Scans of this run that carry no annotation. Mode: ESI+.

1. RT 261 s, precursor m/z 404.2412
Peak m/z     abundance
=========================
107.0866     3
137.0538     3
149.1346     3
161.0900     3
164.0660     6
166.0872     3
182.1125     2
213.9863     3
222.1114     4
236.0878     4
278.1776     3
291.1419     2
292.1156     4
293.2410     2
323.0587     2
325.2050     3
327.1508     3
329.1362     3
350.6877     3
382.0171     3
402.2755     3
404.2392     100

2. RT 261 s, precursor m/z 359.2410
Peak m/z     abundance
=========================
105.0654     6
147.1217     7
156.1123     5
187.0281     6
187.0744     5
197.1424     7
206.0948     6
215.1437     6
216.1989     6
221.1433     7
233.9192     6
247.0946     7
247.1269     6
251.1312     7
255.2036     6
272.1656     7
274.1492     7
278.0482     7
289.9444     7
313.1692     6
357.2024     28
359.2393     100

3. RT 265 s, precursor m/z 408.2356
Peak m/z     abundance
=========================
147.0105     12
148.1251     11
164.0743     18
166.0822     22
197.1394     11
207.1073     11
208.0919     31
214.1084     12
221.1105     10
228.1197     16
236.0875     36
250.1036     29
252.1097     13
275.1236     12
278.2106     10
292.1162     57
293.1242     15
331.1928     20
335.2664     10
390.2194     23
406.2560     100
408.2353     75

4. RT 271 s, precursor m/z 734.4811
Peak m/z     abundance
=========================
164.0656     6
207.0846     3
221.0958     2
222.1076     4
305.1242     2
306.1308     64
306.1855     2
307.1335     15
308.1280     3
333.2051     3
335.2174     7
336.2503     4
353.1183     3
400.2669     2
404.2410     6
405.2385     3
408.2516     2
422.2508     100
423.2536     19
424.2535     4
443.0108     2
533.7801     3

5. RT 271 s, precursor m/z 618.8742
Peak m/z     abundance
=========================
144.1015     19
222.1120     13
227.0995     12
233.0966     18
255.1140     14
256.0898     16
303.1237     16
306.1288     15
310.0964     30
310.1674     20
322.0969     18
335.2087     12
340.1075     22
361.1848     26
374.1615     12
382.2607     11
400.2686     21
419.2439     100
419.7432     60
420.2523     15
422.2494     14
618.8757     45

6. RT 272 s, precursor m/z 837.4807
Peak m/z     abundance
=========================
208.0281     12
241.1121     12
250.1024     9
257.1024     11
306.1295     24
307.1299     11
322.1035     20
323.1126     11
362.1576     26
364.1697     23
365.1717     15
404.2416     12
407.2672     12
420.2282     9
422.2513     30
423.2487     10
436.2287     35
437.1949     38
437.2274     30
438.2250     100
439.2345     18
440.2337     14

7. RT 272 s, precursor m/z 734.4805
Peak m/z     abundance
=========================
111.9435     6
164.9502     4
166.0864     4
205.0733     5
222.1084     13
253.0904     6
277.1200     6
306.1320     100
307.1351     17
335.1971     8
335.2215     12
336.2509     7
340.7373     4
355.6813     5
362.2236     5
404.2370     11
405.2471     4
422.2514     96
423.2581     32
424.2577     10
491.1625     5
637.8544     5

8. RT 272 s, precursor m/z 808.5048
Peak m/z     abundance
=========================
166.0848     27
214.1059     6
221.1038     8
222.1111     7
236.0910     9
237.1004     8
292.1149     39
293.1161     16
306.1310     82
307.1359     31
404.2421     57
405.1598     7
405.2428     45
406.2542     100
407.1868     9
407.2577     20
408.2369     59
409.2360     23
410.2398     8
422.2513     81
423.2533     20
424.2564     11

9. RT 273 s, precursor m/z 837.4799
Peak m/z     abundance
=========================
210.0404     11
221.1023     21
250.1034     17
271.0931     10
304.1158     10
306.1291     19
307.1286     11
322.1050     21
350.1476     12
362.1591     21
404.2426     10
420.2102     15
422.2500     49
423.2499     30
434.2545     13
436.2318     37
437.1911     54
437.6942     10
438.2259     100
439.2312     34
440.2251     16
441.2296     17

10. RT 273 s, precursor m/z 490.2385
Peak m/z     abundance
=========================
139.0729     6
144.1053     7
166.0833     11
167.0863     10
198.0489     7
222.1115     15
276.1228     6
306.0916     6
306.1309     96
307.1347     32
308.1075     6
326.0671     6
333.1819     6
362.1704     6
388.2589     6
422.2491     100
423.2516     27
424.2501     8
426.1623     7
438.2065     6
444.2299     7
463.2397     5

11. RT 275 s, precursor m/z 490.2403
Peak m/z     abundance
=========================
138.0607     5
154.1218     9
166.0805     8
166.1049     6
171.1263     5
182.9487     5
199.0456     5
220.0839     5
221.1004     6
222.1092     16
262.1046     5
306.1319     73
307.1333     8
308.1370     6
355.7072     5
382.1416     6
382.2574     5
404.2317     10
422.2501     100
422.8282     5
423.2550     60
424.2864     9

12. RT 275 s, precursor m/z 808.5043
Peak m/z     abundance
=========================
164.0688     7
166.0826     10
167.0843     8
222.1088     13
236.0902     7
292.1176     54
293.1174     14
306.1295     88
307.1331     17
404.2410     37
405.2442     47
406.2543     90
407.1841     12
407.2603     26
408.2357     100
409.2029     11
409.2432     23
410.2063     8
422.2511     100
423.2532     33
424.2566     10
620.3869     9

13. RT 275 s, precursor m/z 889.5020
Peak m/z     abundance
=========================
166.0830     10
198.0506     14
221.0959     12
222.1115     30
223.1132     12
260.1247     12
306.1288     93
307.1323     18
382.2661     9
404.2401     23
405.2446     10
422.2521     100
423.2520     29
424.2593     11
426.2258     12
444.2354     55
445.2366     26
490.2360     78
491.2448     15
839.4873     9
843.4960     42
844.4901     15

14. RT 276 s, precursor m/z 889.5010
Peak m/z     abundance
=========================
166.0842     6
198.0537     7
201.1221     12
221.1030     9
222.1101     22
261.1291     6
302.0883     6
303.1282     6
306.1310     100
307.1328     15
404.2402     18
406.2557     6
422.2505     81
423.2534     22
426.2223     6
444.2347     31
445.2357     8
490.2368     49
491.2468     13
821.4970     7
843.4939     12
844.5007     8

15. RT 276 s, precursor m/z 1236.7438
Peak m/z     abundance
=========================
198.0486     27
201.1231     40
222.1090     63
228.0501     13
284.0789     27
302.0901     25
310.0936     14
328.1091     15
391.1518     18
404.2354     16
409.1614     24
420.2065     29
421.2083     22
436.1946     20
438.2160     58
439.2142     16
483.2015     12
837.4794     100
838.4754     48
839.4870     16
840.4789     13
843.4940     42

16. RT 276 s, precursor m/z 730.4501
Peak m/z     abundance
=========================
164.0729     3
220.0926     3
222.1093     6
248.0778     2
253.0914     3
260.0880     2
276.1143     3
305.1273     2
306.1313     81
307.1344     14
308.1431     5
309.2506     2
335.2308     2
388.2288     3
404.2382     4
405.2418     4
422.2513     100
423.2534     23
424.2630     4
438.9563     2
585.2988     2

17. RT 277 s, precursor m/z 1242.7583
Peak m/z     abundance
=========================
198.0484     20
199.0508     6
201.1211     39
202.1252     5
219.1330     5
222.1097     100
223.1129     18
272.0833     6
290.0956     6
404.2371     13
405.2412     8
420.2038     6
422.2523     6
426.2214     9
439.2187     7
444.2323     45
445.2309     9
838.4846     10
839.4899     8
843.4941     76
844.4982     34
845.4946     14

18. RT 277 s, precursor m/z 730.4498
Peak m/z     abundance
=========================
122.0637     2
164.0683     3
166.0021     2
166.0836     11
181.0717     3
193.0723     2
219.1662     2
221.1001     5
222.1082     4
250.1101     3
295.1319     2
306.1309     100
307.1331     22
307.1820     2
329.1719     3
335.2226     3
404.2373     5
405.2455     3
422.2514     87
422.3257     2
423.2535     24
424.2611     4

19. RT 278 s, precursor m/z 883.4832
Peak m/z     abundance
=========================
210.0421     19
222.1111     20
284.0789     46
302.0893     24
302.1264     16
306.1289     38
340.1088     17
391.1538     21
402.1911     18
420.2040     35
421.2033     16
422.2499     27
436.1971     22
438.2136     44
444.2313     16
483.2048     23
490.2373     28
619.3248     16
637.3354     18
837.4752     100
838.4795     34
843.5013     15

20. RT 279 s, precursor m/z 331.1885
Peak m/z     abundance
=========================
119.1023     8
122.0966     6
144.0549     5
147.0780     6
157.0984     6
159.0326     7
159.1180     8
161.0141     7
175.1512     5
177.0343     6
189.0694     6
190.1327     6
194.0441     7
229.0408     7
251.1404     7
259.1996     6
305.0404     6
316.1132     6
322.0896     8
329.0787     6
329.1133     10
331.1866     100

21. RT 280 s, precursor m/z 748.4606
Peak m/z     abundance
=========================
142.0859     5
204.0983     5
222.1066     7
238.0860     6
242.1229     6
266.1472     5
306.1309     100
307.1363     11
308.1321     12
328.0890     6
347.1475     7
349.1952     30
351.2491     8
353.1674     9
377.2425     6
388.2577     6
422.2489     80
423.2563     16
431.1924     6
440.2240     7
551.6848     5
746.4066     15

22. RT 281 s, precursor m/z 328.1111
Peak m/z     abundance
=========================
96.0503      21
105.0672     23
106.0733     21
117.0648     23
133.1012     23
137.0599     36
138.0627     24
144.0331     23
155.0865     26
178.0417     23
213.1336     27
228.9380     23
262.0985     25
267.8676     22
271.1382     27
277.1761     100
278.1824     24
295.1861     23
309.2010     26
326.1230     33
326.2854     24
328.1115     35

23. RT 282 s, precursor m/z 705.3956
Peak m/z     abundance
=========================
142.0931     7
164.0716     6
188.1181     5
191.7966     6
222.1047     5
256.0178     5
282.1347     5
283.0749     5
303.0986     6
306.1301     100
307.1331     18
308.1348     8
309.1523     5
343.1176     6
402.2131     6
404.2396     7
420.2001     6
422.2498     55
423.2543     14
463.2002     6
507.2585     6
607.4119     6

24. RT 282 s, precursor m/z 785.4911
Peak m/z     abundance
=========================
92.9049      5
150.0643     5
166.0827     5
205.0814     5
205.1270     5
275.0854     6
306.1290     9
369.1342     5
386.2684     5
388.2177     6
388.2418     8
404.2397     100
405.2438     36
406.2524     9
407.2570     12
422.2529     13
423.2549     5
431.2879     6
437.1845     5
501.2696     9
526.2737     6
625.5074     6

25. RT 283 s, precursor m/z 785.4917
Peak m/z     abundance
=========================
109.1020     10
166.0833     13
195.0409     7
222.1105     8
314.1490     7
389.2672     7
390.2220     11
390.2770     8
391.2141     7
393.2473     8
394.2623     9
402.1618     7
404.2412     100
405.2414     20
406.2560     14
408.2676     7
422.2495     19
437.2111     7
521.2277     8
563.5531     8
589.2590     8
737.2801     7

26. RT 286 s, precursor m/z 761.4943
Peak m/z     abundance
=========================
212.7593     9
222.1120     10
249.1479     8
306.1344     52
307.1681     8
362.1624     10
362.2302     67
363.2378     21
364.2296     10
381.1498     11
405.2450     15
420.2193     8
421.2393     9
422.2499     100
423.2577     14
425.2296     8
438.2125     10
500.2011     8
543.1177     8
593.6779     8
677.7151     8
698.3673     8

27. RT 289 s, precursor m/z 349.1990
Peak m/z     abundance
=========================
143.9930     5
145.0697     4
145.1057     3
149.0958     3
153.0243     4
161.1356     4
162.0996     4
175.0646     3
221.1151     3
225.0615     4
234.1203     4
241.0904     4
248.8970     3
251.1261     7
275.1685     3
276.1863     4
286.0401     4
289.0302     4
309.1250     4
317.1762     5
347.1809     6
349.1977     100

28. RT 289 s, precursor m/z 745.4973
Peak m/z     abundance
=========================
166.0819     15
221.1004     14
251.1755     12
285.1387     9
305.1417     11
306.1299     24
345.1860     8
350.2333     9
362.2290     40
363.2319     27
385.6944     8
404.2396     36
405.2450     21
406.1633     12
406.2565     100
407.2603     26
408.2642     9
422.2507     10
571.2954     9
618.1932     8
675.3347     10
738.8649     9

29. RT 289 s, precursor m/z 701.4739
Peak m/z     abundance
=========================
110.1148     7
125.0238     8
164.0770     7
166.0842     8
222.1063     11
298.8814     7
306.1349     15
307.1441     7
316.2274     7
317.1797     7
320.1677     7
320.2710     7
362.2277     100
363.2339     14
394.2112     8
404.2242     13
406.2507     27
422.2495     7
588.6508     7
601.8781     7
618.1288     7
683.2714     7

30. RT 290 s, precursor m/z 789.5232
Peak m/z     abundance
=========================
166.0849     8
214.0880     5
245.1460     4
303.1559     5
311.1680     4
325.2191     6
334.2286     4
362.2276     6
388.2439     11
404.2399     22
406.2548     100
407.2582     30
408.2626     6
423.2577     5
425.2336     4
467.2917     5
509.2061     5
589.1813     4
627.2264     5
712.1677     4
727.9224     4
761.7989     5

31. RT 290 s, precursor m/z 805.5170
Peak m/z     abundance
=========================
177.1270     9
221.1056     9
222.1027     8
264.1351     10
306.1298     26
307.1442     9
308.1281     9
320.2385     8
360.2030     10
362.2346     12
393.2041     11
404.2440     23
405.2383     17
406.2558     100
407.2575     22
422.2525     37
424.2246     9
424.2642     9
436.2923     9
466.2232     12
721.2684     12
805.5091     9

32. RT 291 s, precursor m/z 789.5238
Peak m/z     abundance
=========================
166.0812     3
191.9125     4
222.1093     5
238.1045     3
259.1355     3
260.1650     3
306.1311     4
362.2395     3
379.1931     3
388.2472     6
389.2305     3
403.2198     3
404.2382     35
405.2435     8
406.2559     100
406.3231     3
407.2597     28
408.2631     8
453.2302     4
540.8240     4
546.7974     4
697.3366     3

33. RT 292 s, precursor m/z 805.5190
Peak m/z     abundance
=========================
166.0801     15
221.1046     10
222.1083     7
306.1316     45
307.1385     7
308.1420     7
388.2034     8
388.2411     7
404.2387     40
405.2415     7
406.2548     100
407.2579     40
408.2580     9
420.2489     7
422.2493     36
423.2573     12
424.1097     7
424.2505     8
440.2289     7
466.2283     9
500.8021     8
621.3381     7

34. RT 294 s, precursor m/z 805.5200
Peak m/z     abundance
=========================
166.0837     3
222.1093     2
306.1306     31
307.1341     4
388.2442     4
404.2396     13
405.2424     3
406.2562     100
407.2578     17
408.2606     4
422.2503     76
423.2534     17
424.2553     3
466.2726     2

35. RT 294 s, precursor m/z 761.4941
Peak m/z     abundance
=========================
166.0850     6
221.0995     3
222.1082     5
250.1027     4
260.1087     2
276.1285     4
306.1297     68
307.1339     14
308.1344     3
362.2287     49
363.2295     10
394.7592     2
404.2389     3
406.2531     4
421.2433     3
422.1964     2
422.2508     100
423.2527     24
424.2539     3

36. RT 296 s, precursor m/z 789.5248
Peak m/z     abundance
=========================
388.2466     5
404.2391     12
405.2423     4
406.2558     100
407.2582     21
408.2616     4

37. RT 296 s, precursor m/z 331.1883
Peak m/z     abundance
=========================
131.0153     3
155.0667     3
175.1088     3
196.9240     3
205.1382     3
206.1074     4
219.1583     3
227.1348     3
230.1080     3
239.8736     3
241.1978     3
246.1506     5
289.2459     3
292.2323     3
301.6913     4
302.0994     3
304.0779     3
309.1591     3
311.1184     3
313.2670     3
314.1342     3
331.1878     100

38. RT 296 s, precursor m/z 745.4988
Peak m/z     abundance
=========================
164.0719     4
166.0812     9
182.0771     2
221.1001     5
222.1073     3
250.1024     3
306.1287     8
307.1328     7
361.1966     3
362.2281     29
363.2334     14
388.2514     7
389.2435     3
404.2397     14
405.2401     3
406.1937     2
406.2552     100
406.3153     5
407.2601     20
408.2512     3
422.2498     12
703.1289     2

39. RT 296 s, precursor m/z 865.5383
Peak m/z     abundance
=========================
222.1097     7
306.1310     100
307.1333     30
364.1380     9
388.2538     7
404.2417     9
405.2391     9
406.2592     7
420.2059     8
422.2472     21
423.2136     6
423.2472     7
466.2183     12
466.2738     95
467.2819     23
468.2224     12
468.2834     11
469.2325     9
480.2546     6
803.4615     7
821.4707     12
822.4882     6

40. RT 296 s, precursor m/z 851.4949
Peak m/z     abundance
=========================
121.0475     5
221.1018     6
253.0972     6
306.1307     100
307.1353     31
404.2401     10
405.2496     6
406.2566     19
422.2253     7
422.2395     6
423.2313     8
440.2342     12
441.2328     7
452.2702     6
466.2265     17
466.2751     43
467.2336     7
467.2771     16
468.2851     8
469.2320     7
621.3301     10
622.3401     7

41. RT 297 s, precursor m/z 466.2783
Peak m/z     abundance
=========================
164.0680     3
166.0859     5
186.0821     2
194.1664     2
196.0680     2
221.1028     2
222.1073     7
250.1059     2
253.0931     10
261.1196     2
277.1254     2
306.1310     100
307.1331     25
308.1353     3
328.1188     3
404.2410     11
405.2474     5
406.2538     9
408.2614     3
422.2299     5
440.2304     4
466.2714     10

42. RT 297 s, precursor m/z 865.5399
Peak m/z     abundance
=========================
126.9763     3
221.1025     5
253.0908     5
306.1305     100
307.1348     23
308.1353     3
353.1743     4
356.2180     3
404.2418     11
405.2471     4
406.2569     5
408.2659     4
422.2504     10
423.2521     4
439.2178     3
466.2185     6
466.2777     63
467.2799     19
468.2361     4
468.2787     6
469.2173     3
804.4690     3

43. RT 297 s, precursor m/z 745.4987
Peak m/z     abundance
=========================
132.9982     5
166.0869     7
176.0695     5
222.1093     7
250.1059     8
253.0968     5
306.1313     11
307.1369     6
346.2516     5
362.2315     13
363.2318     10
388.2457     6
396.0586     5
404.2393     14
405.2462     6
406.2557     100
407.2583     16
408.2529     9
422.2487     23
423.2527     6
466.2845     6
546.2724     6

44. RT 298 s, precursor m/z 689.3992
Peak m/z     abundance
=========================
140.9191     9
154.0304     11
182.0776     11
222.1132     15
223.1129     10
286.1814     9
291.1182     10
306.1298     100
307.1340     32
308.1385     9
349.1947     15
388.2505     13
404.2397     33
405.2422     13
406.2539     82
407.2572     33
408.2659     9
421.2092     11
422.2508     79
423.2513     12
424.2556     21
687.4539     9

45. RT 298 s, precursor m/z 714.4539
Peak m/z     abundance
=========================
183.0807     9
206.1205     9
222.1109     8
226.0358     10
248.0937     8
250.0944     9
253.0852     13
306.1320     56
307.0777     9
316.2221     16
331.1860     11
334.2400     15
388.2408     19
389.2506     11
404.2408     23
406.2570     100
407.2575     30
422.2516     75
423.2566     17
424.2558     10
520.7645     9
560.8068     9

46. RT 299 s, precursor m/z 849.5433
Peak m/z     abundance
=========================
166.0869     13
195.0326     7
306.1308     100
316.0038     8
403.1962     8
404.2403     12
406.2572     16
407.2446     10
412.1979     9
422.2509     27
423.2552     12
437.1445     8
449.2786     11
450.2917     13
451.2220     10
452.2196     11
452.9775     7
466.2078     10
466.2782     46
467.2809     28
480.1923     7
513.2747     8

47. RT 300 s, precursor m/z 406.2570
Peak m/z     abundance
=========================
138.0489     3
141.9960     4
143.0271     4
164.0711     8
172.9535     3
248.0652     3
259.1420     3
260.1380     3
318.1548     3
320.1530     4
338.6641     4
350.1471     3
358.6974     4
366.2454     3
375.1894     4
379.1978     3
384.2745     4
385.2674     3
388.2480     6
402.8962     3
404.2411     13
406.2560     100

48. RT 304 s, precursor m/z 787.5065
Peak m/z     abundance
=========================
166.0804     6
259.1318     6
306.1275     10
328.9763     5
360.2174     5
390.2975     7
403.2390     5
404.2380     100
405.2414     35
406.2537     56
407.2556     17
408.2633     8
410.1869     7
422.2469     12
464.8544     5
523.2502     5
526.2410     5
621.0744     5
624.7950     5
669.6755     5
703.1602     5
766.3714     6

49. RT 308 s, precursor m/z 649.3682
Peak m/z     abundance
=========================
107.0494     6
151.0565     11
164.0673     12
165.0757     8
166.0831     21
167.0835     7
177.1230     6
182.0760     7
228.1205     11
229.1179     6
250.1050     100
251.1096     15
252.1132     10
268.1159     19
283.0976     6
306.1294     15
307.1271     12
421.2415     7
422.2515     67
423.2550     17
447.6725     6
449.2277     6

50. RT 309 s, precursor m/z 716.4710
Peak m/z     abundance
=========================
144.0999     5
151.0600     7
154.0852     15
164.0666     10
165.0719     4
166.0835     30
177.1242     4
193.0688     7
221.1067     6
222.1098     6
228.1240     19
236.0902     5
250.1043     94
251.1103     22
252.1143     4
268.1139     18
269.1200     5
283.1035     9
306.1301     27
307.1339     5
422.2512     100
423.2542     27

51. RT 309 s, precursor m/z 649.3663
Peak m/z     abundance
=========================
144.1029     8
152.0629     5
154.0864     13
164.0673     11
165.0714     6
166.0834     47
177.1280     5
182.0800     5
193.0694     12
194.0734     5
222.1139     6
228.1221     30
250.1044     100
251.1059     34
252.1195     7
268.1134     10
269.1308     5
283.1063     12
306.1318     8
307.1320     7
422.2511     54
423.2558     24

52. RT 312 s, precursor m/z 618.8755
Peak m/z     abundance
=========================
142.0874     13
144.1018     37
154.0852     41
182.0807     13
205.0857     13
228.1233     100
229.1287     18
247.0951     13
250.1100     13
266.0691     42
269.1098     13
284.0813     61
302.0936     15
324.1612     17
382.2577     18
383.2584     17
400.2669     14
409.1637     44
410.1646     33
419.1492     28
493.1840     29
618.8791     14

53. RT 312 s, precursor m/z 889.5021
Peak m/z     abundance
=========================
164.0685     14
166.0816     22
193.0700     18
198.0483     26
228.1203     19
229.1179     9
250.1045     89
251.1111     35
266.0690     9
268.1197     7
272.0880     51
283.1026     8
284.0722     11
285.0890     7
288.0803     7
409.1655     8
422.2500     28
423.2573     9
444.2313     11
490.2398     100
491.2401     32
493.1842     9

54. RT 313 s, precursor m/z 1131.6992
Peak m/z     abundance
=========================
250.1057     43
266.0691     45
284.0813     68
302.0915     21
315.1640     29
333.1734     48
339.1899     57
351.1846     20
393.1375     15
409.1633     82
410.1654     20
458.2570     50
476.2675     59
477.2742     17
493.1862     100
494.1898     34
560.2893     52
561.2911     19
619.2896     25
732.4340     59
733.4396     27
738.4506     48

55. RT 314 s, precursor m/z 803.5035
Peak m/z     abundance
=========================
166.0845     9
193.0707     2
221.1008     3
222.1094     4
228.1240     2
234.1357     2
250.1046     10
251.1085     3
259.1306     6
268.1154     6
334.0594     2
388.2487     2
402.2244     27
403.2295     11
404.2408     100
405.2447     20
406.2559     32
407.2562     8
422.2507     17
423.2523     4
582.2679     2

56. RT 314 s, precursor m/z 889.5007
Peak m/z     abundance
=========================
154.0855     9
164.0649     7
166.0835     43
193.0703     10
198.0498     45
228.1222     16
229.1189     10
250.1046     92
251.1097     21
268.1152     10
272.0870     61
273.0911     12
283.1029     8
284.0865     9
306.1314     8
404.2377     8
422.2505     33
423.2532     14
428.2329     7
444.2322     15
490.2374     100
491.2434     22

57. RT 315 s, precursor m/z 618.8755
Peak m/z     abundance
=========================
144.1334     70
154.1199     68
182.1206     36
228.1020     12
228.1717     100
229.1740     29
238.0922     15
247.1500     17
250.1596     17
254.1937     29
266.1264     65
284.1410     60
302.1565     21
310.1584     13
324.2321     19
346.2525     17
346.7537     18
353.2179     16
382.3418     13
409.2540     61
419.2411     28
493.2921     30

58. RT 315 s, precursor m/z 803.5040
Peak m/z     abundance
=========================
166.1186     8
222.1576     4
228.1718     3
250.1585     16
251.1643     4
259.1852     3
268.1720     2
402.3111     17
403.3139     4
404.3273     100
405.3308     30
406.3422     19
407.3456     4
422.3406     13
423.3460     3

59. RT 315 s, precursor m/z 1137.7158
Peak m/z     abundance
=========================
166.1198     11
198.0941     13
228.1705     9
250.1594     52
251.1633     15
266.1256     5
272.1445     12
283.1626     7
284.1440     5
285.1468     5
339.2622     100
340.2661     17
409.2499     6
422.3422     10
459.3573     4
477.3752     5
478.3813     4
493.2896     5
494.2899     6
738.6103     94
739.6155     35
740.6171     10

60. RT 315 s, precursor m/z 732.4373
Peak m/z     abundance
=========================
144.1337     14
166.1178     26
182.1175     14
228.1715     27
250.1573     67
251.1632     23
266.1361     13
283.1639     14
315.2312     100
333.2478     76
334.2497     25
334.3093     12
351.2583     43
422.3415     38
423.3440     15
436.3537     23
438.3215     18
476.3722     57
477.3756     16
560.4108     74
561.4132     20
730.5388     13

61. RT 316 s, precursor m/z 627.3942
Peak m/z     abundance
=========================
226.9956     13
250.1588     15
266.1309     10
272.1490     10
287.1534     10
315.2303     59
316.2329     31
317.2750     45
318.2813     20
331.2557     15
333.2460     100
334.2470     26
334.2779     17
351.2638     56
352.2591     18
402.3083     13
404.3286     23
422.3419     13
477.4173     11
591.5004     15
609.5113     30
609.6020     12

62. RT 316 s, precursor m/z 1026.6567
Peak m/z     abundance
=========================
154.1181     10
169.0864     9
235.1497     9
250.1586     18
284.1458     23
315.2300     41
333.2451     54
334.2476     12
339.2680     11
349.2481     10
351.2592     56
352.2711     19
355.2465     12
458.3560     19
476.3688     53
477.3742     11
560.4117     100
561.4125     34
732.5933     54
733.5991     38
734.6021     10
738.6147     14

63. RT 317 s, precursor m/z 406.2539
Peak m/z     abundance
=========================
114.0838     2
123.1483     3
164.1056     3
166.1224     5
205.1632     4
205.2145     3
222.1578     4
233.2033     2
249.1770     2
250.1590     6
256.2155     2
271.6994     4
289.7194     2
309.2425     2
339.2602     4
340.2711     3
350.2308     2
357.7932     2
358.7981     3
361.1434     3
367.2576     3
404.3288     100

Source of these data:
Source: Cyanobacteria
MS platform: maXis
Preparation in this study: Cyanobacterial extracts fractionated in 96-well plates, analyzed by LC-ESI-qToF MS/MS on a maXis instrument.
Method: LC-ESI-qToF MS/MS, maXis
Data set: Cyanobacteria
